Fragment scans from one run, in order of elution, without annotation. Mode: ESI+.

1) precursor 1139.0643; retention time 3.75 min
Ion m/z,RA
120.0766,10
138.0588,31
168.0362,13
168.0697,13
183.1505,14
183.1794,11
187.1366,12
189.1215,11
192.9432,10
201.0844,10
204.0837,20
211.1437,33
215.1396,12
286.1761,100
287.1804,27
350.1505,11
385.2367,10
429.2549,11
590.2738,14
680.3178,10
686.4080,11
765.8754,10
796.3916,10
912.9460,11
916.4932,13
1016.4994,13
1064.8799,10
1067.5087,11

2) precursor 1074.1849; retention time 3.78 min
Ion m/z,RA
81.9027,4
85.9452,4
86.0953,12
133.0612,6
169.1374,4
183.1508,30
184.1523,8
187.0823,4
189.1261,7
211.1450,33
244.0918,6
286.1029,5
286.1756,100
287.1803,16
302.1896,4
329.1197,5
366.1391,5
385.2438,12
401.2386,5
595.7585,5
719.2372,5
785.4602,5
812.3832,5
868.5197,6
869.0646,7
892.4255,5
898.7491,5
946.4322,5

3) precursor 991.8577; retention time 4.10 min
Ion m/z,RA
97.0267,13
105.0537,13
136.0783,15
168.0694,13
237.1153,13
255.1408,15
260.1085,13
280.1521,13
333.0640,100
334.0583,16
335.0613,13
354.1843,15
355.0477,14
356.0524,13
365.2076,13
366.1469,13
371.0213,21
466.2573,13
618.0924,13
633.3726,15
681.0775,47
682.0815,13
716.4133,13
772.4457,14
790.4831,13
841.4563,13
904.1487,15
913.4492,13

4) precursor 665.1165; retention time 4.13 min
Ion m/z,RA
86.0962,13
87.9823,12
111.0810,11
181.0828,11
226.0445,10
254.1035,10
268.0906,13
294.9793,10
311.0718,11
315.9077,11
333.0618,23
353.1844,13
355.0462,100
355.0814,19
356.0505,12
357.0399,18
357.1445,13
359.1509,11
383.0154,15
385.0511,10
416.8171,10
453.0502,10
468.9953,12
485.2381,13
505.0284,13
544.8754,12
551.0969,11
586.0592,11

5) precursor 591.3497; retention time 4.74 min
Ion m/z,RA
91.0554,3
105.0689,2
155.0870,2
156.0888,1
164.9813,1
191.0844,5
193.0960,2
205.1049,5
217.1005,1
218.1151,2
221.1021,2
224.1183,2
233.1317,25
234.1340,7
264.9401,2
277.2654,1
278.0172,1
278.1899,100
278.2438,2
279.1929,19
280.1980,3
340.9222,1
344.9605,1
434.9281,1
456.2596,1
459.1472,1
466.8720,1
510.9639,2

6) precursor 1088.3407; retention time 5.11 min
Ion m/z,RA
115.0860,41
120.0800,28
129.1086,22
138.0532,25
142.0856,22
183.1508,53
201.1212,25
205.1162,22
211.1487,42
226.1190,100
228.1383,27
245.1281,41
268.1266,41
318.1419,22
340.1536,24
371.2272,34
399.2274,25
410.2420,24
431.2220,22
473.2406,33
511.2870,22
537.2949,26
592.8077,22
632.3839,23
946.5266,22
1059.6438,34
1081.7804,23
1084.6984,22

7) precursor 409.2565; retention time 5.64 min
Ion m/z,RA
115.0358,6
151.1125,6
166.9789,8
172.0972,8
190.9631,7
201.0225,9
203.1135,6
225.0479,9
239.0113,7
249.1599,6
262.9767,6
273.1468,6
280.9384,6
281.1484,6
281.8421,6
287.9991,7
288.9275,7
290.9449,7
310.9464,6
317.2229,10
319.2206,7
320.2336,5
326.8590,5
332.8883,6
341.9619,8
351.1837,12
393.2729,6
409.2566,100

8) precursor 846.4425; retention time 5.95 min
Ion m/z,RA
103.0365,2
107.0860,4
111.0435,3
113.0595,2
119.0860,100
120.0894,8
120.1138,3
129.0557,8
133.0641,4
135.0813,44
136.0853,6
147.0637,5
148.0684,3
201.0790,2
207.0992,3
281.1382,17
282.1399,7
295.1163,3
414.8201,2
415.2105,76
416.2127,22
417.2188,4
432.2374,4
437.1930,31
438.1930,5
551.2620,2
717.6289,2
782.7192,3

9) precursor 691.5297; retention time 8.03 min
Ion m/z,RA
95.0846,12
109.1000,11
140.0388,12
194.9778,12
211.1264,13
241.0176,27
241.1288,21
243.0150,10
258.9053,10
260.0388,11
288.3435,13
291.8885,10
314.2773,11
315.1708,10
346.1582,19
354.2153,10
361.2667,10
363.1905,15
379.2476,12
379.2950,10
381.2526,11
405.2124,17
540.0161,11
552.4902,13
578.2195,13
581.2253,11
588.2817,11
691.5290,100

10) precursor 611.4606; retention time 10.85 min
Ion m/z,RA
123.0416,5
153.1273,5
202.2355,5
209.1255,6
212.0711,5
239.1519,6
252.2467,5
268.2238,6
270.9622,5
273.1458,8
277.2249,5
318.1194,7
330.2159,7
331.2219,100
332.2280,14
333.0177,6
339.0081,6
343.2234,7
373.1974,6
381.7751,5
417.2592,5
442.1158,5
455.9951,5
495.2815,5
553.4274,6
608.4161,70
609.4209,65
611.4636,92

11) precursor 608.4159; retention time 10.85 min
Ion m/z,RA
81.0752,8
95.0532,5
123.0791,5
131.0875,5
139.1105,5
149.1016,6
151.1194,6
151.1519,6
163.1083,5
163.1476,5
175.1465,5
177.1279,5
179.1416,8
186.8969,5
215.1815,5
225.1435,9
235.1540,7
277.2159,7
283.2646,6
331.2252,56
332.2257,11
351.7154,5
356.0673,6
535.3261,5
548.0906,5
605.3400,7
606.3906,6
608.4162,100

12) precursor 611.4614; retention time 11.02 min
Ion m/z,RA
87.0506,16
107.0887,12
107.9688,13
108.0907,12
109.1058,13
112.0321,13
113.0633,14
133.0839,12
145.1008,11
149.0932,13
159.0378,13
163.1451,18
165.0779,11
170.8433,15
236.1367,13
240.0751,14
289.1329,10
321.2402,11
329.2081,83
330.2089,19
331.2122,21
355.0738,11
360.2101,11
444.1497,15
506.3049,12
553.4091,11
588.3760,11
611.4621,100

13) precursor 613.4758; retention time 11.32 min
Ion m/z,RA
91.0533,9
107.9666,9
115.0737,9
123.0437,12
141.1577,10
172.0951,7
214.8299,10
265.1948,8
273.1522,12
279.2007,10
280.2546,9
284.2756,13
289.1696,9
323.1415,10
328.8192,7
331.2234,80
332.2262,18
333.2367,13
355.0670,9
382.1477,8
407.2135,7
414.1462,7
502.3267,7
547.0156,8
597.4944,10
611.5393,8
611.8848,8
613.4791,100

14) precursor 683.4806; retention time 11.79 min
Ion m/z,RA
87.0428,10
158.9633,11
187.1126,11
199.0520,9
204.9823,7
215.0265,8
234.1169,8
244.1746,8
283.2627,10
311.1153,14
315.1891,8
325.2072,8
345.2014,8
375.2490,8
385.2105,8
403.2704,9
438.7849,8
475.2993,8
487.3181,9
495.2776,11
551.3331,13
586.6732,8
615.4193,10
615.4972,100
615.6005,8
616.5022,37
617.5002,11
618.5151,14

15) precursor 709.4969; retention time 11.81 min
Ion m/z,RA
89.0616,9
90.9812,6
99.1175,7
117.0917,8
126.1372,7
165.0912,7
179.0783,7
223.1256,8
248.2101,6
277.1927,7
320.1126,7
337.2437,7
371.1585,7
374.2670,6
381.2211,6
381.8579,6
434.7750,6
511.3956,6
544.9417,7
563.3168,6
609.5785,7
641.5100,100
642.5110,74
642.6627,6
643.5159,17
644.5034,10
663.4457,6
697.9820,9

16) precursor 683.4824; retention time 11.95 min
Ion m/z,RA
101.0923,15
157.1260,10
175.1285,10
184.8429,11
197.1153,14
199.0991,10
220.1128,11
239.0877,14
242.1558,16
250.2243,10
273.1594,13
277.1426,9
293.2035,13
305.1891,13
325.2110,10
367.2620,12
410.1883,11
431.2583,9
495.2735,16
498.2686,10
505.7420,9
546.8079,11
551.3353,11
615.4955,100
615.5650,10
616.4983,46
617.4938,9
617.9062,9

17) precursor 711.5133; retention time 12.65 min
Ion m/z,RA
159.0361,10
163.0038,9
163.1028,10
164.0766,10
173.0965,8
190.0253,9
237.0154,10
284.9482,7
337.1314,7
373.2611,7
443.1389,8
453.2344,7
458.2376,13
464.9641,10
472.1326,9
482.2152,8
492.5675,7
493.2383,7
511.1183,10
551.3257,6
552.3239,8
597.3333,7
615.3753,8
643.5292,100
644.5311,39
644.6666,8
645.5350,18
685.8790,8

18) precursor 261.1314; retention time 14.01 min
Ion m/z,RA
87.0528,10
107.0469,8
121.0657,6
123.0400,7
127.0140,7
132.0545,11
133.1028,7
135.0801,7
147.0908,8
149.0598,8
161.0971,8
173.0753,6
176.1064,7
184.0965,8
189.0913,11
193.1259,7
199.1473,7
201.0848,6
201.1271,8
207.1260,8
213.0111,5
217.0892,8
219.1278,11
220.1785,6
245.1626,12
249.1508,6
259.1214,6
261.1320,100

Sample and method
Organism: Homo sapiens
MS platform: maXis
Run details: material: breast milk; method: RPLC positive mode, maXis impact HD
Dataset: human breast milk metabolomics (positive mode)
Tags: breast milk, prenatal, drugs
MassIVE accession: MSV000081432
